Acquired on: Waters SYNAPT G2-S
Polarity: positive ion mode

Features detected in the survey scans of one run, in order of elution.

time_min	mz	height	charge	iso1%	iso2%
20.18	402.408	6.0e2	-	-	-
20.18	750.530	4.6e2	-	-	-
20.26	723.503	9.8e2	-	-	-
20.26	246.182	6.2e2	-	-	-
20.26	251.046	5.3e2	-	-	-
20.26	521.134	4.4e2	-	-	-
20.26	678.471	4.2e2	-	-	-
20.26	503.306	4.0e2	-	-	-
20.26	763.545	3.5e2	-	-	-
20.26	679.442	3.2e2	-	-	-
20.32	664.464	1.3e3	-	-	-
20.32	701.411	1.0e3	1	61	50
20.32	779.161	8.5e2	-	-	-
20.32	409.276	8.1e2	-	-	-
20.32	363.311	7.4e2	-	-	-
20.32	323.200	5.6e2	-	-	-
20.32	696.655	5.1e2	-	-	-
20.32	340.393	4.7e2	-	-	-
20.32	393.211	4.3e2	-	-	-
20.32	215.846	3.7e2	-	-	-
20.40	836.246	1.4e3	-	-	-
20.40	817.655	1.2e3	-	-	-
20.40	304.742	7.0e2	-	-	-
20.40	570.593	5.1e2	-	-	-
20.40	696.441	4.8e2	-	-	-
20.40	640.532	4.1e2	-	-	-
20.46	170.130	9.6e2	-	-	-
20.46	129.102	9.1e2	-	-	-
20.46	816.651	7.4e2	-	-	-
20.46	781.160	6.6e2	-	-	-
20.46	280.188	6.6e2	-	-	-
20.46	359.240	4.9e2	-	-	-
20.46	431.390	4.4e2	-	-	-
20.46	357.241	3.8e2	-	-	-
20.54	252.171	8.4e2	-	-	-
20.54	792.669	7.5e2	-	-	-
20.54	841.672	7.0e2	-	-	-
20.54	815.637	6.9e2	-	-	-
20.54	605.391	6.2e2	-	-	-
20.54	577.517	6.1e2	-	-	-
